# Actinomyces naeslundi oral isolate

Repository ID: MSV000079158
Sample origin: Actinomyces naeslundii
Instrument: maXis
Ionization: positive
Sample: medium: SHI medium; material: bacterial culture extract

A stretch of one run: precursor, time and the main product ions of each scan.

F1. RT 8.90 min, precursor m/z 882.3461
107.9621	12
261.1859	17
481.6708	13
506.0961	15
557.1646	21
587.1458	13
612.8148	13
616.1771	100
617.1760	70
618.1779	30
629.4251	13
631.1489	11
634.1824	12
759.9655	11
763.8713	20
778.9056	12
797.2077	11
821.8726	11
823.2254	12
825.0708	11
873.6940	11
882.3412	11

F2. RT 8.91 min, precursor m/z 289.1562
105.0671	5
112.9208	4
112.9906	5
123.1146	6
127.9125	4
157.0984	6
161.0593	4
175.0763	5
177.0293	9
187.1430	5
213.1272	7
227.1453	4
231.9030	5
233.0899	10
244.2090	5
252.0049	5
261.2373	6
269.1873	5
285.0717	5
287.1971	9
287.2297	5
289.1536	100

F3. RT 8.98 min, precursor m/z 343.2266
108.0428	3
130.0280	2
163.0812	3
166.8669	2
175.0343	3
201.1275	4
202.1279	3
229.9283	3
252.9252	4
254.1040	3
287.1589	2
293.1691	3
295.1884	3
310.8898	4
320.1336	3
321.0601	4
321.1600	3
323.9407	3
324.2310	3
341.2078	15
341.2771	2
343.2241	100

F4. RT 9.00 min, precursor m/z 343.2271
145.1014	4
147.1149	4
163.0760	4
172.9394	4
189.1686	4
200.9722	5
203.1760	3
217.9598	4
227.0373	5
261.9132	4
265.9709	3
277.8898	4
282.9152	4
284.1987	4
296.9355	4
298.3201	5
299.1766	4
307.2614	3
313.2076	7
331.2455	4
341.2070	20
343.2231	100

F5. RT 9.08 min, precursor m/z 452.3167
203.0368	16
260.1063	13
263.1644	14
276.9451	13
277.9396	20
298.9048	17
312.0453	16
313.2737	100
328.1956	20
339.0056	15
348.9192	15
351.1277	19
369.1381	33
387.1526	14
393.2418	13
403.1203	17
405.1608	74
407.1621	16
410.1541	13
413.1352	15
413.2526	18
428.1662	24

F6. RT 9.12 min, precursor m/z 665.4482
153.0192	7
205.1182	7
217.2025	6
331.2202	7
337.1065	7
343.2226	10
344.2298	19
353.2187	6
359.2059	6
376.7969	6
377.3418	6
391.3756	8
410.7521	8
485.0662	6
488.1349	7
508.0994	6
540.0004	9
550.6008	8
619.2708	8
623.0206	7
647.0471	7
665.4453	100

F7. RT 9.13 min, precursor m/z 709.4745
122.1031	10
314.8782	17
327.1941	12
343.2215	10
378.9052	11
386.2310	12
393.3111	12
432.9704	10
440.8032	10
474.2656	11
485.8906	12
509.4506	13
535.1140	15
600.1115	13
606.7700	16
622.0374	12
630.1948	10
652.4091	13
669.9870	12
689.1667	10
706.9758	12
709.4664	100

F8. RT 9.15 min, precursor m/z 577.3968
159.1053	7
177.0039	7
180.9603	8
198.9656	8
238.1084	9
255.0438	9
258.9937	8
264.2309	7
292.9240	6
307.0871	7
331.2307	7
341.1047	7
376.3990	6
388.9030	9
419.2618	7
462.5240	7
477.0695	8
501.0540	6
523.1566	8
534.9988	6
537.6216	7
577.3920	100

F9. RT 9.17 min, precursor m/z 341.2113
124.9987	8
143.9840	6
173.0388	7
187.1476	7
207.0552	7
229.8708	10
241.9346	10
242.9293	8
243.0969	6
257.2575	6
292.9683	5
297.0394	6
297.2932	5
299.1904	5
299.9517	6
305.1476	9
308.9802	6
309.1446	7
325.2037	5
331.2161	5
337.2818	6
341.2079	100

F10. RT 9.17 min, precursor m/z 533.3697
118.0793	13
202.9548	9
262.9223	9
267.0951	11
294.8892	12
357.3712	9
389.2637	9
391.1551	11
395.0338	9
416.1949	10
417.1820	12
453.3510	9
472.8363	9
473.1306	12
483.2925	10
484.9697	12
497.9049	9
508.0992	9
508.2114	11
521.2692	11
531.2950	9
533.3646	100

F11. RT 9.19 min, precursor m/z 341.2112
140.9175	8
157.1384	7
158.1003	7
203.9171	7
227.9318	11
231.0401	7
234.9345	6
283.1999	6
284.1652	5
284.9810	5
294.0355	6
299.1664	7
301.1766	6
301.2318	6
303.1866	6
304.2375	7
315.1784	9
322.3232	6
335.1508	7
339.1955	9
339.2878	6
341.2073	100

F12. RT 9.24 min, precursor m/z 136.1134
106.0632	15
107.0707	7
117.0652	6
117.9540	7
120.0816	8
121.0896	30
122.0921	9
134.0989	11
136.1124	100

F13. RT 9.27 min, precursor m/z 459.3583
112.9144	4
131.0831	4
176.9960	4
226.9293	5
255.9759	4
277.0908	4
296.8713	5
303.0722	4
312.1261	6
314.0170	4
341.2223	4
367.1628	5
384.9647	4
404.3438	4
408.1505	4
410.1915	4
417.0804	4
418.9033	4
437.0880	4
453.2155	5
456.0543	5
459.3539	100

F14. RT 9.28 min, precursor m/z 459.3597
118.0836	2
133.9698	4
154.9704	2
164.0763	3
184.0818	3
273.8998	3
275.1957	2
291.9608	2
303.1206	2
328.9205	3
335.1907	2
339.2947	3
363.1012	2
384.0593	2
388.9617	2
401.2327	2
419.2478	3
427.7764	2
431.3567	2
438.7204	3
447.3453	3
459.3539	100

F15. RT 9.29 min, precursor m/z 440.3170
98.9837	15
224.9758	9
299.2941	19
365.1372	12
379.2623	12
380.2582	11
385.3064	14
397.2709	100
398.2746	11
402.3423	20
403.3237	10
403.3333	12
406.1065	10
410.0020	11
419.3595	11
420.3478	9
421.3557	23
422.3015	45
423.3026	14
432.2086	9
437.3725	27
438.3743	17

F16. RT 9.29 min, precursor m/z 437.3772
91.0549	13
109.1024	15
121.1023	13
131.0853	9
133.1030	8
143.0851	10
145.1019	9
299.0871	8
299.2934	12
368.3076	8
380.6581	9
384.3289	11
385.3081	16
397.2698	51
402.3365	38
403.3255	14
404.3391	13
419.3564	21
420.3448	59
421.3526	18
422.3016	17
437.3709	100

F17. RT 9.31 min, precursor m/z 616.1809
275.0934	6
279.2283	7
311.2722	7
365.1417	7
366.9301	7
367.3037	7
378.1848	6
396.9187	6
493.0495	6
498.1498	9
525.0110	6
541.1430	8
550.1896	7
555.1648	10
557.1625	57
557.6793	6
558.0271	7
558.1657	37
559.1623	16
573.0915	8
614.1766	14
616.1759	100

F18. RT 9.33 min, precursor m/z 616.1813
108.0551	5
199.0919	5
211.0403	5
372.1674	5
408.0378	6
413.9160	4
413.9646	4
427.1056	6
442.2874	5
475.9987	5
498.1300	6
498.1642	10
499.1423	5
505.9928	5
538.1748	5
555.1702	13
557.1625	60
558.1608	27
559.1506	10
573.6013	5
614.1753	13
616.1761	100

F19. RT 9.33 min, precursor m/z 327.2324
144.0771	12
163.1420	12
180.8987	13
195.9815	11
217.1202	12
221.9798	15
222.9683	12
241.8974	15
244.9216	18
251.8563	13
253.9547	13
263.9300	12
267.2056	12
280.9402	15
285.2771	56
286.2849	22
294.1411	12
297.0015	13
298.9356	15
304.2928	12
325.1754	21
327.2291	100

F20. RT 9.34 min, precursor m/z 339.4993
111.1176	94
142.9327	57
170.9767	79
174.9946	69
184.0683	56
187.1511	66
197.0053	72
198.9122	62
238.9658	100
249.9429	74
272.9290	69
275.2287	82
295.1967	74
297.1764	68
298.0107	85
300.1756	65
314.1967	72
317.0181	90
319.2082	47
323.1923	56
337.1208	82
337.1757	56

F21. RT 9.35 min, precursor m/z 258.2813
96.9588	5
113.1259	4
127.1483	6
131.0010	6
136.9275	6
143.0089	4
161.1299	6
187.1660	5
194.9492	4
198.1018	4
201.1555	5
211.9839	4
214.9118	9
215.1832	4
218.9645	6
220.9018	6
223.2061	4
226.1235	6
236.9549	5
240.2689	7
241.1674	5
258.2787	100

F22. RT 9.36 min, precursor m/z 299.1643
97.0666	10
135.1147	12
145.9007	12
159.1354	9
171.1303	11
172.9628	13
176.9376	10
233.9226	10
239.2353	11
240.2381	10
254.8752	10
257.2452	36
258.2808	22
259.0063	12
259.2851	11
262.1160	9
264.1919	14
275.2722	14
279.2282	9
283.7090	9
289.2195	10
299.1610	100

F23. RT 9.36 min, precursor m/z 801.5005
189.1028	12
337.2085	14
362.9001	14
365.1404	22
381.8548	12
422.1598	13
442.0907	10
462.2545	11
486.7504	11
518.0070	14
519.2761	11
522.5101	12
535.3898	14
545.0712	12
593.0433	12
610.8748	11
691.6239	13
698.0239	11
698.6603	11
741.6481	12
782.7979	12
801.4975	100

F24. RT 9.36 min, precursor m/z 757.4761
135.0060	9
185.0741	6
271.1269	6
319.1833	8
365.1318	9
413.9808	8
443.1249	7
481.3124	9
533.7609	8
543.9892	7
573.9063	6
591.1681	6
599.0389	7
629.5445	6
682.9630	7
715.8398	8
720.1539	7
726.4590	8
736.1464	8
740.7866	7
755.3251	7
757.4661	100

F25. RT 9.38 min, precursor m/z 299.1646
103.0724	6
123.1145	6
146.9893	7
157.1033	6
158.9273	7
171.0835	7
183.0410	7
189.0426	7
194.9492	7
215.1424	7
225.1221	7
238.0898	8
239.1689	6
240.1888	6
257.2496	20
258.2447	6
258.2770	13
259.2819	7
265.0952	6
275.0901	6
276.1010	7
299.1614	100

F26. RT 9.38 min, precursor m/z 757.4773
107.9641	11
135.0084	9
162.0635	11
209.0272	12
304.9667	11
323.9369	12
447.2022	12
547.1875	11
551.6704	9
552.1333	10
567.1326	10
619.0328	10
619.1417	10
631.9738	9
652.0986	13
671.2183	10
671.9352	9
676.1203	11
685.7537	10
740.2126	9
752.8332	10
757.4703	100

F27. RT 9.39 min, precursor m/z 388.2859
132.0944	16
201.9834	15
214.1598	15
218.9922	13
234.9618	18
248.1151	14
270.1578	15
284.2691	16
294.1617	17
299.1731	15
307.9385	14
312.0873	20
317.9543	16
323.2746	14
325.9599	15
329.2057	13
334.8045	21
345.2522	16
346.0736	19
379.9982	20
386.3155	20
388.2819	100

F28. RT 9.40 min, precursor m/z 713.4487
276.1904	8
365.1281	8
385.0232	7
385.9258	8
393.0938	8
394.7963	9
408.2951	7
409.9738	7
412.1607	6
416.9137	7
523.7711	8
564.1602	9
600.1501	8
611.5687	10
640.6083	7
647.1332	8
668.4266	8
678.7776	7
697.0832	7
702.8381	7
708.3201	7
713.4426	100

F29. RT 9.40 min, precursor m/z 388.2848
132.0967	14
134.0112	12
171.0835	14
173.0597	12
186.0881	11
220.9315	14
233.0681	11
257.0752	13
273.0836	12
286.9126	12
303.2314	11
315.9313	13
323.9620	14
330.1958	15
334.8410	12
345.1967	15
350.2921	14
352.9828	12
356.1870	12
357.3488	14
375.1913	12
388.2816	100

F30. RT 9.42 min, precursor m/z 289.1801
101.9500	14
107.0851	11
109.1004	13
143.0800	14
159.0802	14
160.1211	12
164.9136	15
173.8881	13
181.0942	11
185.0877	12
194.9771	11
204.8930	11
211.1098	13
215.0578	13
245.9163	15
261.2148	12
269.2010	13
273.2613	11
284.9339	11
285.9090	16
287.1453	13
289.1764	100
